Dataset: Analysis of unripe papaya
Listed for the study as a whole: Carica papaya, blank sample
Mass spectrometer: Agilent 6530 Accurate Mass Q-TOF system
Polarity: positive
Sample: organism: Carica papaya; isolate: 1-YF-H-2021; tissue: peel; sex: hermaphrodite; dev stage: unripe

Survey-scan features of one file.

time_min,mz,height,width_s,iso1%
2.60,126.966,1.5e3,3,-
2.61,154.967,2.2e3,24,-
2.61,109.945,1.5e3,21,-
2.61,126.963,1.3e3,3,-
2.61,154.997,1.2e3,2,-
2.62,278.570,1.3e3,5,-
2.63,126.967,1.5e3,4,-
2.63,129.970,1.4e3,8,-
2.64,186.960,2.3e3,12,-
2.64,242.139,1.2e3,3,-
2.65,159.969,1.7e3,16,-
2.66,156.972,1.5e3,10,-
2.66,116.975,1.3e3,12,-
2.66,160.057,1.5e3,3,-
2.67,218.138,2.0e3,8,-
2.67,99.927,1.8e3,16,-
2.68,88.932,2.7e3,63,-
2.68,102.054,1.3e3,5,-
2.68,200.127,1.5e3,7,-
2.70,193.929,2.2e3,23,-
2.70,142.049,2.1e3,8,-
2.70,99.967,1.4e3,42,-
2.70,142.962,2.2e3,19,-
2.71,175.109,1.6e3,5,-
2.71,76.040,1.5e3,6,-
2.71,156.970,1.5e3,4,-
2.71,117.935,2.4e3,24,-
2.71,309.098,1.3e3,3,-
2.72,100.934,1.6e3,2,-
2.72,126.969,1.2e3,3,-
2.73,160.060,2.1e3,4,-
2.73,130.049,1.6e3,9,-
2.73,249.994,1.2e3,3,-
2.73,133.061,1.6e3,1,-
2.74,175.016,1.4e3,26,-
2.74,238.071,2.0e3,6,-
2.74,154.998,1.4e3,6,-
2.75,226.072,1.2e3,4,-
2.75,116.977,1.3e3,14,-
2.76,87.925,2.7e3,65,-
2.76,232.980,2.0e3,13,-
2.76,189.123,2.0e3,5,-
2.77,186.962,2.2e3,2,-
2.77,143.960,1.6e3,21,-
2.77,156.966,1.3e3,2,-
2.77,129.967,1.2e3,2,-
2.77,70.958,1.4e3,57,-
2.78,112.957,2.3e3,30,-
2.78,172.976,2.1e3,20,-
2.78,959.963,1.7e3,21,-
2.79,247.129,1.3e3,3,-
2.80,126.966,1.4e3,7,-
2.80,98.012,1.2e3,2,-
2.80,312.109,1.2e3,6,-
2.81,114.981,1.8e3,37,-
2.81,251.069,1.5e3,6,-
2.82,133.063,1.6e3,11,-
2.83,131.929,1.4e3,12,-
2.84,186.960,2.8e3,6,-
2.85,249.996,1.3e3,10,-
2.85,388.110,2.5e3,5,39
2.85,200.000,2.4e3,14,-
2.85,142.052,1.2e3,5,-
2.87,100.933,1.6e3,3,-
2.87,100.937,1.3e3,4,-
2.88,186.960,2.0e3,9,-
2.89,159.966,1.5e3,2,-
2.90,137.964,1.2e3,20,-
2.90,229.154,2.2e3,5,-
2.90,154.966,1.6e3,11,-
2.90,113.033,1.3e3,2,-
2.90,84.045,2.4e3,3,-
2.90,126.965,1.2e3,20,-
2.90,175.015,1.2e3,2,-
2.91,200.051,2.1e3,2,-
2.91,307.086,2.0e3,3,-
2.91,228.149,1.8e3,3,-
2.91,284.101,1.4e3,4,-
2.91,446.150,2.2e3,4,-
2.91,326.123,2.1e3,3,-
2.91,152.059,1.9e3,3,-
2.91,322.107,1.6e3,3,-
2.91,304.060,1.5e3,2,-
2.92,200.054,2.4e3,4,-
2.92,219.133,2.0e3,4,-
2.92,259.094,1.9e3,2,-
2.92,229.974,2.8e3,5,-
2.92,289.057,1.7e3,3,-
2.92,156.974,1.5e3,4,-
2.92,144.101,1.5e3,3,-
2.92,191.952,1.3e3,1,-
2.92,230.136,1.3e3,2,-
2.92,166.122,1.3e3,3,-
2.92,218.138,1.2e3,2,-
2.93,241.154,2.8e3,4,-
2.93,184.133,1.6e3,3,-
2.93,207.084,1.4e3,4,-
2.93,119.048,1.7e3,4,-
2.94,172.975,1.3e3,2,-
2.94,159.965,1.2e3,2,-
